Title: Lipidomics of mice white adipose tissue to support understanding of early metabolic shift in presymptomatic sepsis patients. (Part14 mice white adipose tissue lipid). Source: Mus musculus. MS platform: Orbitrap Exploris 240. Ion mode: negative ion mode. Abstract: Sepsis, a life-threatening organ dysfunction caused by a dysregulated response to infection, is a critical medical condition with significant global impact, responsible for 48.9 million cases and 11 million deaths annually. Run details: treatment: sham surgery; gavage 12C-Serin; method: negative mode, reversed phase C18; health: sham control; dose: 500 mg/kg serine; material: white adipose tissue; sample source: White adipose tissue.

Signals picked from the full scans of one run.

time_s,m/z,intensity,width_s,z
834,1248.219,1.5e5,4,1
834,1247.218,1.2e5,5,-
834,859.689,8.3e4,5,1
834,261.892,2.8e5,14,-
834,1266.234,1.7e5,11,-
834,806.387,1.6e5,3,-
834,303.939,1.2e5,7,-
834,492.109,1.1e5,14,-
834,299.866,1.1e5,9,-
834,297.869,1.0e5,13,-
834,735.559,9.4e4,3,-
834,308.908,8.8e4,15,-
834,1304.210,7.9e4,13,1
835,1215.130,1.1e5,3,1
835,1381.218,9.0e4,6,-
836,680.575,5.4e5,3,1
836,708.597,2.0e5,3,-
836,368.889,1.4e5,146,-
837,203.074,3.5e5,4,-
837,815.177,2.2e5,3,-
837,201.071,2.1e5,4,-
837,816.178,2.0e5,3,-
837,1361.293,1.7e5,4,1
837,576.863,1.4e5,21,-
837,1380.219,1.3e5,15,-
837,1406.183,1.3e5,5,-
837,1430.227,1.3e5,7,-
837,737.594,1.2e5,8,-
838,951.233,5.1e5,3,1
838,1037.234,4.4e5,3,1
838,654.560,3.4e5,3,-
838,1277.100,3.1e5,13,-
838,1388.172,3.0e5,5,1
838,789.144,2.8e5,5,-
838,1012.201,2.4e5,5,1
838,791.143,2.2e5,4,-
838,1325.181,1.9e5,5,-
838,1376.181,1.8e5,4,-
838,1269.222,1.7e5,10,-
838,877.213,1.6e5,4,-
838,227.495,1.6e5,3,-
838,1292.196,1.5e5,3,-
838,1398.209,1.5e5,4,-
838,356.923,1.3e5,5,-
838,1097.202,6.7e5,4,1
838,1333.161,5.2e5,6,1
838,1151.188,4.5e5,4,1
838,521.082,4.2e5,3,1
838,1103.254,2.8e5,2,1
838,1364.140,2.7e5,6,1
838,1352.174,2.6e5,5,1
838,1011.200,2.1e5,5,-
838,1101.261,2.0e5,5,-
838,1027.240,1.9e5,4,-
838,1386.173,1.8e5,6,1
838,1261.283,1.7e5,3,-
838,935.112,1.5e5,5,1
838,1303.217,1.4e5,12,-
839,913.662,3.0e5,4,-
839,259.934,1.1e5,32,-
839,1180.204,2.2e5,3,1
840,1202.193,6.0e5,3,-
840,1183.268,5.6e5,3,1
840,1279.100,4.2e5,8,-
840,1212.222,2.0e5,3,-
840,1381.220,1.4e5,7,-
840,1215.221,1.1e5,5,-
841,1184.133,4.9e5,3,1
841,1182.131,3.6e5,3,1
841,1281.098,2.0e5,25,1
841,1218.237,8.6e4,3,-
841,239.903,8.0e4,14,-
842,1210.098,1.2e5,5,1
842,757.583,1.2e5,3,-
843,217.866,1.5e5,12,-
843,1320.007,1.3e5,3,1
843,303.939,1.2e5,12,-
843,858.667,8.0e4,3,-
843,1144.133,6.7e5,5,1
843,1330.037,5.1e5,4,1
843,1120.242,4.3e5,3,1
843,507.121,3.7e5,4,1
843,1328.041,3.0e5,4,1
843,877.144,2.7e5,5,1
843,1125.208,2.5e5,4,1
843,1340.070,1.9e5,4,1
843,1038.235,1.5e5,3,-
843,1182.108,1.3e5,3,-
843,1233.265,1.3e5,3,1
843,996.079,1.2e5,7,1
843,1320.145,1.2e5,5,1
843,1304.220,1.1e5,7,1
843,494.106,1.1e5,11,-
843,1338.068,1.1e5,5,1
843,1222.141,1.0e5,4,-
843,492.109,1.0e5,11,-
843,305.936,9.9e4,11,-
843,1354.112,8.8e4,5,-
843,1319.144,8.5e4,3,-
844,341.049,1.2e5,13,-
844,1114.227,1.1e5,5,-
844,803.105,8.0e4,4,-
845,637.589,3.6e5,5,1
845,747.136,2.7e5,5,-
845,627.560,1.5e5,4,1
845,616.224,9.9e4,11,-
845,789.144,3.4e5,5,1
845,1207.259,3.0e5,3,-
845,205.840,2.9e5,13,-
845,1205.260,2.4e5,3,-
845,654.579,1.5e5,4,1
845,229.874,8.3e4,11,-
847,502.138,1.6e5,12,1
847,720.371,2.3e5,4,1
847,299.866,9.9e4,11,-
847,352.853,9.4e4,81,-
848,1153.192,4.5e5,6,1
848,1215.129,3.1e5,5,1
848,1151.193,2.8e5,5,-
848,1270.071,2.7e5,4,1
848,1204.099,2.5e5,5,1
848,1214.129,2.3e5,6,-
848,1268.073,1.8e5,4,1
848,1180.207,1.5e5,4,1
848,935.111,8.1e4,5,1
849,1229.204,4.1e5,6,1
849,1152.196,3.6e5,5,-
849,1206.099,3.2e5,5,1
849,1140.240,1.8e5,3,1
849,1185.179,1.2e5,5,1
849,1148.141,4.7e5,3,1
849,1140.108,2.7e5,3,1
849,1156.187,1.6e5,4,-
849,1138.109,1.5e5,4,1
849,1139.242,1.5e5,4,-
849,231.918,1.2e5,11,-
849,313.968,8.5e4,13,-
850,1423.177,1.2e5,7,-
850,271.921,9.2e4,13,-
850,652.589,8.6e4,3,-
850,1421.176,8.5e4,8,-
850,242.898,8.3e4,11,-
850,308.908,7.6e4,12,-
851,207.837,3.3e5,12,-
851,219.845,3.0e5,13,-
851,261.892,2.4e5,13,-
851,215.868,2.0e5,12,-
851,1243.238,2.0e5,8,1
851,229.921,1.9e5,11,-
851,221.843,1.9e5,13,-
851,1319.257,1.7e5,3,1
851,263.889,1.7e5,11,-
851,297.869,1.3e5,11,-
851,1362.211,1.2e5,3,1
851,504.134,1.2e5,11,-
851,1371.174,1.1e5,6,-
851,995.078,1.1e5,5,-
851,221.889,1.1e5,11,-
851,219.892,1.0e5,12,-
851,1361.208,8.8e4,3,-
851,1260.173,8.7e4,7,-
851,255.822,7.9e4,12,-
851,1241.236,1.3e5,3,1
851,257.819,8.0e4,11,-
852,521.082,2.0e5,4,1
852,1305.213,9.3e4,9,-
853,1438.162,2.2e5,5,-
853,1464.191,1.6e5,6,-
853,1293.226,1.5e5,8,-
853,1145.096,1.5e5,9,1
853,1144.207,1.1e5,3,-
853,745.138,4.6e5,6,1
853,1189.236,3.2e5,4,-
853,1425.190,2.8e5,5,1
853,1191.232,2.7e5,5,1
853,203.074,2.2e5,4,-
853,297.153,2.1e5,60,-
853,951.233,1.7e5,4,1
853,1055.245,1.7e5,4,1
853,1147.093,1.6e5,5,-
853,1334.305,1.4e5,4,-
853,394.891,1.2e5,9,-
853,1434.217,1.1e5,7,-
853,227.493,1.1e5,3,-
853,1473.229,9.9e4,4,-
853,327.921,9.0e4,8,-
854,203.087,6.1e5,4,-
854,240.059,5.9e5,3,-
854,744.139,5.5e5,5,-
854,1347.324,5.2e5,4,1
854,241.057,5.0e5,3,-
854,1026.249,4.2e5,3,1
854,1025.250,3.6e5,4,-
854,298.047,3.1e5,3,-
854,1265.229,2.4e5,10,1
854,1099.271,2.4e5,3,1
854,789.144,2.2e5,4,1
854,1100.196,2.0e5,9,1
854,1435.314,1.9e5,4,1
854,299.044,1.5e5,3,-
854,1437.165,1.4e5,5,-
854,593.122,1.4e5,16,-
854,650.867,1.2e5,8,-
854,803.197,1.1e5,6,-
854,644.850,1.1e5,14,-
854,1327.203,1.0e5,9,-
854,248.900,1.0e5,6,-
854,201.071,8.8e4,7,-
854,588.897,8.8e4,5,-
854,877.214,7.7e4,7,-
855,1460.199,2.9e5,8,1
855,1439.164,2.4e5,7,1
855,1335.305,2.1e5,4,1
855,668.575,1.9e5,3,-
855,1131.264,1.9e5,3,-
855,445.084,1.5e5,4,-
855,1130.265,1.3e5,3,-
855,875.145,1.3e5,10,-
855,436.877,1.3e5,5,-
855,1470.228,1.2e5,4,1
855,1490.232,1.2e5,4,-
855,695.594,1.1e5,5,-
855,507.121,1.1e5,6,-
855,1434.321,1.1e5,5,-
855,1376.250,1.1e5,7,-
855,1448.206,9.9e4,5,1
855,1465.195,9.8e4,6,-
855,1251.303,9.3e4,6,-
855,927.678,2.8e5,5,1
855,1418.224,1.5e5,5,-
855,1480.200,1.1e5,5,-
855,1435.214,9.3e4,6,-
857,300.902,1.1e5,168,-
857,256.955,1.1e5,30,-
857,766.400,6.1e5,4,1
857,756.372,6.0e5,4,1
857,1307.184,4.0e5,14,-
857,1311.187,3.3e5,6,-
857,1363.209,2.8e5,7,1
857,219.845,2.5e5,12,-
857,760.367,2.4e5,3,1
857,1425.172,2.1e5,5,-
857,1295.225,2.0e5,8,-
857,776.429,1.7e5,3,-
857,1235.146,1.5e5,3,-
857,753.531,1.5e5,4,-
857,1429.113,1.4e5,10,1
857,210.950,1.2e5,28,-
857,271.921,1.1e5,11,-
857,1287.189,1.1e5,3,-
857,229.874,1.0e5,11,-
857,365.884,9.8e4,34,-
857,1239.141,8.6e4,5,-
858,1157.167,6.4e5,4,-
858,1308.186,5.2e5,7,-
858,1161.165,3.2e5,4,1
858,757.504,2.8e5,4,1
858,1353.191,2.6e5,9,-
858,239.949,2.0e5,11,-
858,893.156,1.9e5,7,1
858,684.546,1.8e5,3,-
858,1179.177,1.5e5,10,1
858,1372.174,1.3e5,21,-
858,1284.199,1.2e5,7,1
858,872.681,1.1e5,3,1
858,420.841,1.1e5,29,-
858,239.903,1.0e5,9,-
858,512.166,1.0e5,11,-
858,1143.206,9.1e4,3,1
858,1444.242,8.4e4,2,1
858,1282.096,7.9e4,5,-
859,965.194,3.6e5,10,-
859,1355.191,3.1e5,14,1
859,1145.205,1.0e5,4,1
859,803.105,8.4e4,5,1
859,1415.151,1.0e5,4,1
859,1291.263,1.0e5,3,1
859,1327.185,1.0e5,8,1
859,1482.147,8.2e4,5,1
860,1257.287,5.5e5,4,1
860,1256.152,2.3e5,4,1
860,1287.244,1.6e5,3,1
860,1185.325,8.5e4,3,1
861,1258.152,4.1e5,4,1
861,743.603,8.2e4,4,-
861,1308.277,1.4e5,5,1
861,1282.114,9.2e4,3,-
862,1284.118,1.2e5,3,1
862,1307.275,1.0e5,6,-
862,221.889,1.1e5,7,-
863,215.868,1.8e5,12,-
863,303.939,1.2e5,7,-
863,1347.159,1.1e5,12,-
864,231.917,1.2e5,12,-
864,219.892,1.1e5,7,-
864,682.591,6.2e5,4,1
864,207.837,2.9e5,7,-
864,205.840,2.9e5,9,-
864,261.892,2.5e5,12,-
864,760.607,2.4e5,3,1
864,781.508,1.8e5,3,1
864,221.843,1.8e5,12,-
864,263.889,1.6e5,12,-
864,341.049,1.1e5,22,-
864,1445.076,1.0e5,7,1
865,709.610,4.7e5,3,1
865,771.479,1.8e5,3,1
865,1421.175,1.7e5,12,1
865,229.921,1.6e5,12,-
865,217.866,1.4e5,11,-
865,299.866,1.1e5,9,-
865,494.106,1.1e5,10,-
865,209.834,1.0e5,8,-
865,492.109,1.0e5,11,-
865,504.135,1.0e5,12,-
865,791.536,8.5e4,3,-
865,305.936,8.3e4,8,-
866,502.138,1.6e5,13,-
866,297.869,9.6e4,11,-
866,1343.160,8.3e4,14,1
866,734.591,8.3e4,3,-
866,1442.079,7.8e4,5,1
866,656.575,2.7e5,4,1
866,1345.160,1.4e5,15,1
866,1371.169,1.3e5,22,-
867,1301.245,1.2e5,6,1
867,1266.231,1.1e5,5,1
867,1223.228,9.2e4,5,1
868,1309.184,6.2e5,6,1
868,1189.246,5.1e5,4,1
868,1097.202,3.9e5,3,1
868,1188.250,3.9e5,4,-
868,1187.252,3.2e5,4,-
868,1482.199,2.4e5,5,1
868,1457.205,1.5e5,6,1
868,1225.228,1.4e5,5,1
868,1492.234,1.4e5,5,-
868,803.197,1.1e5,5,1
868,424.911,8.9e4,9,-
868,598.854,8.1e4,5,-
868,1250.217,6.7e5,18,1
868,240.059,5.3e5,3,-
868,1421.347,4.7e5,3,1
868,1494.265,4.0e5,5,1
868,1221.132,4.0e5,5,1
868,387.097,3.9e5,3,1
868,378.918,3.8e5,244,-
868,241.056,3.4e5,3,-
868,1101.272,3.4e5,3,1
868,965.194,3.1e5,3,1
868,1354.195,2.6e5,4,-
868,1100.273,2.6e5,3,-
868,1408.324,2.1e5,3,1
868,1173.290,1.7e5,3,1
868,1322.328,1.2e5,4,-
868,372.901,1.1e5,41,-
868,875.145,9.8e4,5,1
869,203.087,4.6e5,4,-
869,1234.258,3.3e5,4,1
869,1293.226,3.0e5,4,-
869,1410.322,2.3e5,4,1
869,1233.258,2.3e5,5,-
869,446.906,2.3e5,51,-
869,1099.274,2.2e5,3,-
869,203.074,1.7e5,3,-
869,582.880,1.7e5,21,-
869,1443.235,1.2e5,3,1
869,1087.130,1.2e5,7,-
869,1298.223,1.2e5,3,1
869,1026.254,1.0e5,3,1
869,401.925,1.0e5,4,-
869,879.215,9.7e4,5,-
869,201.071,9.6e4,3,-
869,1025.252,8.6e4,3,-
869,878.217,8.3e4,5,-
869,1472.210,8.0e4,5,1
870,1491.231,2.5e5,5,-
870,1340.266,1.6e5,5,1
870,504.864,8.9e4,29,-
870,488.828,8.1e4,39,-
871,710.613,8.2e4,3,-
872,261.892,2.1e5,10,-
873,207.837,2.6e5,10,-
873,502.138,1.5e5,10,1
873,242.898,8.5e4,5,-
874,1285.194,2.5e5,10,1
874,205.840,2.5e5,10,-
874,1384.110,2.2e5,5,1
874,1374.079,1.2e5,5,1
874,255.822,8.1e4,9,-
874,1361.209,2.6e5,9,1
874,263.889,1.4e5,10,-
874,1382.111,1.3e5,5,1
874,303.939,1.3e5,10,-
874,231.917,1.2e5,10,-
874,209.834,1.0e5,9,-
875,219.845,2.7e5,10,-
875,221.842,1.7e5,11,-
875,215.868,1.7e5,10,-
875,1283.194,1.5e5,15,1
